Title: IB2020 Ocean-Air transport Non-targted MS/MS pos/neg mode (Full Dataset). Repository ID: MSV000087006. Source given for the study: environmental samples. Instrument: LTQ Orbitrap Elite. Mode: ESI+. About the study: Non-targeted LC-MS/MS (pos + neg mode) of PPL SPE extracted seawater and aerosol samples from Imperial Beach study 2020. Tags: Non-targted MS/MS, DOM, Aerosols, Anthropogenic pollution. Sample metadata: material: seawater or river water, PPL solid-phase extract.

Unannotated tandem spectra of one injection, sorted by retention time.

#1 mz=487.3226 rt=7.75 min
487.322 100
227.143 2
455.244 2
469.215 1
89.060 1
185.131 1
137.095 1
189.091 1
121.101 1
107.085 1
199.111 1
100.076 1
163.075 1
201.128 1

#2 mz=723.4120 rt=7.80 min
723.409 100

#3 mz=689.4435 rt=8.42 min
689.443 100
391.192 10
393.207 6
184.072 5
562.367 2
349.180 1
104.106 1
392.198 1
363.159 1
333.711 1
394.210 1
226.905 1
671.427 1
103.085 1

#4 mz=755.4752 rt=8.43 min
755.473 100
507.340 20
363.160 2
281.967 1
234.066 1
568.075 1
84.116 1
261.824 1
467.706 1
713.914 1
255.140 1
272.805 1
207.155 1
51.019 1

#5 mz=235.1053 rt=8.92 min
235.105 100
151.038 44
111.053 16
152.042 1

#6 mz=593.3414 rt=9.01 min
513.337 100
557.362 87
279.095 55
593.340 31
514.340 23
558.366 21
261.129 9
217.103 6
280.099 4
243.119 3
445.238 3
313.197 2
399.233 2
89.059 1

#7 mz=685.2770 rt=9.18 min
558.366 100
557.362 93
261.131 5
104.106 5
357.222 4
260.767 2
173.837 2
271.891 2
406.759 2
603.647 2
210.138 2
600.489 2
84.981 2
85.040 2

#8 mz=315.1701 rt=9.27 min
315.170 100
170.085 92
154.108 52
171.088 6
186.164 4
155.112 3
116.973 3
114.961 2
153.102 2
115.967 2
181.086 2
283.113 1

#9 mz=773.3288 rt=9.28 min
645.413 100
459.082 30
646.417 15
349.181 12
331.170 4
533.286 3
460.085 2
773.319 1
117.090 1
89.059 1
489.296 1

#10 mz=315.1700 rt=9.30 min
315.169 100
170.085 69
154.108 38
171.088 4
186.164 3
155.111 2
153.101 2
116.973 2
181.086 2
114.961 2
115.967 1
283.113 1
251.057 1

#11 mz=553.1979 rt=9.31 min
425.285 100
473.342 11
367.112 5
535.377 4
109.101 4
279.230 3
521.291 2
237.110 2
189.111 2
319.221 2
159.115 2
535.300 2
121.100 1
273.168 1

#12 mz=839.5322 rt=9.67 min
839.528 100
184.071 1
753.657 1
188.860 1
808.903 1

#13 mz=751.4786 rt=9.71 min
751.476 100
184.072 2

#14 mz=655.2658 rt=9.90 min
527.352 100
528.355 58
529.358 11
313.196 3
575.408 3
455.162 2
215.088 2
217.103 2
327.004 1
576.414 1

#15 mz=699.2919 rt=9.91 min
571.377 100
619.434 13
572.381 9
355.150 7
357.145 7
499.187 6
357.220 4
323.083 3
259.113 2
620.436 2
557.398 2
261.129 2
367.110 2
411.135 2

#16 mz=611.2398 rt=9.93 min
483.326 100
484.329 28
531.383 10
411.136 6
532.386 3
269.171 2
323.085 1
469.347 1
367.111 1
173.077 1

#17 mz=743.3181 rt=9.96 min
616.406 100
615.403 35
415.056 14
617.409 10
663.458 7
305.155 7
416.059 6
664.462 5
543.214 4
306.158 2
287.143 2
367.110 2
687.334 2
433.216 2

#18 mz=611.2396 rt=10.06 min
483.326 100
531.383 39
411.136 19
282.977 6
89.059 4
133.085 4
469.347 4
593.338 4
184.072 3
487.357 3
367.110 3
173.076 3
323.085 2
333.164 2

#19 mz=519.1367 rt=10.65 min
299.060 100
167.054 33
344.974 26
149.044 17
281.049 13
91.057 11
359.026 11
239.093 10
415.032 6
223.062 5
225.041 5
221.084 3
283.030 3
237.111 2

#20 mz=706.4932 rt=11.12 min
495.262 100
551.324 95
607.385 26
439.199 11
399.306 9
279.056 4
663.435 4
400.306 4
479.266 3
355.277 3
72.080 2
320.013 2
283.258 2
185.799 2

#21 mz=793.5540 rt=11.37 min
323.085 100
793.552 99
443.331 89
399.306 64
487.358 59
367.111 55
279.059 42
479.272 13
337.269 12
381.294 9
523.297 9
505.284 8
425.320 8
355.280 8

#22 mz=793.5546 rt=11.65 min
793.551 100
443.332 76
323.084 68
487.357 50
367.111 49
399.305 42
279.059 33
523.295 9
337.270 8
425.322 8
505.284 7
479.272 7
381.295 7
461.261 5

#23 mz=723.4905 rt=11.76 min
723.488 100
470.277 43
471.279 42
691.469 30
399.272 24
469.270 20
495.280 19
398.275 18
494.274 15
505.343 12
397.268 11
435.227 10
211.093 10
467.254 9

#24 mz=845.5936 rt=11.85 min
845.589 100

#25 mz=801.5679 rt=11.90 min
801.564 100
601.379 1

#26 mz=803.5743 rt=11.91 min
803.572 100
441.222 13
406.310 6
553.018 5
67.927 4
574.443 4
154.922 4
316.820 4
87.939 4
270.265 4

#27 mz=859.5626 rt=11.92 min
859.561 100
583.249 11
603.210 7
124.998 3
618.581 3
133.084 2
181.228 2
177.109 2
259.739 2
689.756 2
250.976 2
806.243 2
191.023 2
289.268 2

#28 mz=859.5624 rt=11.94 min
859.559 100
583.248 13
603.218 7
124.999 3
169.026 3
640.464 2
420.005 2
458.931 2
69.987 2
398.816 2
109.956 2
856.655 2
592.700 2
85.000 2

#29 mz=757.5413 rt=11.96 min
757.539 100
299.060 13
359.026 9
167.054 5
355.068 4
239.093 3
415.034 3
149.044 3
225.042 3
344.974 3
91.057 2
281.049 2
221.083 2
285.009 1

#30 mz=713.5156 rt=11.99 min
713.512 100
713.618 3
713.668 3

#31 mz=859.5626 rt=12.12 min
859.560 100
583.247 11
603.206 4
55.942 3
124.999 3
295.143 2
319.885 2
816.933 2
295.972 2
509.508 2
92.857 2
214.049 2
110.967 2
219.165 2

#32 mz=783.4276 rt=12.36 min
555.217 100
783.424 47
556.220 23
270.984 10
273.178 9
329.025 5
288.996 2
230.991 2
307.223 2
453.276 1
274.182 1

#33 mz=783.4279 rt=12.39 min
555.217 100
783.424 49
556.220 25
270.984 11
273.178 9
557.219 5
329.026 5
288.994 2
230.992 2
453.278 1
274.182 1
307.223 1

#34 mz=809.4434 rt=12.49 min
555.217 100
809.437 73
581.232 52
270.984 16
556.221 12
429.315 9
323.085 8
299.194 8
582.236 7
329.027 7
473.342 7
273.178 6
367.108 4
517.367 4

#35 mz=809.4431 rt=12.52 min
555.217 100
809.437 74
581.233 55
556.221 17
270.984 16
582.234 11
329.026 8
299.194 7
273.179 7
473.341 6
429.317 6
323.084 6
517.367 5
367.111 4

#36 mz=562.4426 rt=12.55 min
562.437 100
320.219 18
338.231 7
131.989 5
134.906 4
263.279 4
199.208 4
260.797 4
127.914 4
157.931 4
476.674 4
151.063 4
83.963 4
86.883 4

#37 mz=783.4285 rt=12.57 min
555.217 100
783.424 49
556.221 26
270.984 11
273.178 10
557.219 7
329.026 5
288.995 2
453.278 2
230.992 2
274.181 2
307.223 1

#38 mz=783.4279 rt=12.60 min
555.218 100
783.425 47
556.221 26
270.984 11
273.178 10
557.219 7
329.026 5
288.995 2
230.992 2
453.280 1
274.181 1
307.223 1

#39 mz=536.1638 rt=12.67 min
299.060 100
167.054 30
344.974 17
415.034 17
281.049 16
149.044 15
359.026 13
239.093 9
223.062 7
91.057 6
221.083 3
225.042 3
355.067 2
341.016 2

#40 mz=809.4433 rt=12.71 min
555.217 100
809.437 79
581.232 56
270.983 20
329.026 10
299.194 9
429.314 8
323.084 8
473.345 7
385.291 7
517.365 6
273.178 5
411.138 4
556.215 4

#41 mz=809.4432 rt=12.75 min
555.217 100
809.437 85
581.233 68
270.984 17
429.315 10
299.193 10
323.084 9
329.027 8
273.180 6
473.343 6
367.110 6
517.366 6
385.290 5
367.280 5

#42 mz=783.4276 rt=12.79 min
555.217 100
783.424 46
556.220 23
270.984 11
273.178 9
329.026 5
288.994 2
453.279 1
274.181 1
230.994 1

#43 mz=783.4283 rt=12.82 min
555.217 100
783.425 48
556.220 23
270.984 11
273.178 9
329.026 5
288.995 3
453.279 1
230.992 1
274.181 1
307.222 1

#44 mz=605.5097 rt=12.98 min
323.254 100
605.503 78
152.027 1
349.063 1

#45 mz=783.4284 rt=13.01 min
555.217 100
783.425 52
270.984 10
556.219 10
273.178 9
329.025 5
453.276 2
307.222 2
288.995 1
230.992 1

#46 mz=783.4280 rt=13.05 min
555.217 100
783.425 50
270.984 10
273.179 9
556.220 7
329.026 4
288.995 2
453.277 1
307.225 1
470.172 1

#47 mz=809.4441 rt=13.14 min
555.217 100
809.437 91
581.232 77
270.985 18
273.178 10
429.313 9
329.026 9
299.194 8
323.084 8
517.364 5
473.342 5
367.281 4
385.289 4
288.992 4

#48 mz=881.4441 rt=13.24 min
603.217 100
605.232 63
270.984 28
323.086 27
367.110 23
487.357 22
443.330 19
323.194 17
329.026 15
321.177 13
531.375 13
411.133 9
399.301 6
575.404 6

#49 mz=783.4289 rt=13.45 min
555.217 100
783.424 51
270.984 11
273.179 9
329.027 5
557.410 4
500.201 2
153.096 2
195.002 2
273.718 1
77.941 1
651.838 1
115.869 1
67.927 1

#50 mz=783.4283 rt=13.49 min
555.217 100
783.424 61
270.984 12
273.177 11
329.026 3
367.235 2
106.098 2
299.971 2
548.860 2
374.325 2
633.144 2
404.990 2
230.992 2
278.887 2

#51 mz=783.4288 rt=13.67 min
555.217 100
783.425 50
557.413 12
273.178 9
270.984 8
325.233 4
329.026 4
586.835 3
198.975 2
307.223 2
195.001 2
347.215 2
706.132 2
222.136 2

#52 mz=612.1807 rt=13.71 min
357.066 100
355.068 61
239.094 45
356.069 37
91.057 36
299.060 31
301.058 28
285.008 28
287.006 24
167.054 23
241.091 20
221.083 17
420.991 16
240.094 15

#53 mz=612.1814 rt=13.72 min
357.066 100
355.068 57
239.094 40
91.057 36
356.068 34
299.060 32
301.058 26
285.008 24
287.006 22
167.055 22
241.090 18
420.991 17
221.083 15
300.061 13

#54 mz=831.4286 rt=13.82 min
555.217 100
831.419 62
603.217 58
270.984 23
556.220 21
604.220 14
329.026 13
321.178 12
273.178 9
355.069 9
299.061 7
288.995 4
359.027 4
239.095 4

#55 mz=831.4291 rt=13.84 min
555.217 100
831.421 68
603.217 64
270.984 23
556.220 21
355.068 19
299.060 17
604.221 17
239.093 13
329.025 11
321.178 11
273.179 10
359.026 8
167.054 6
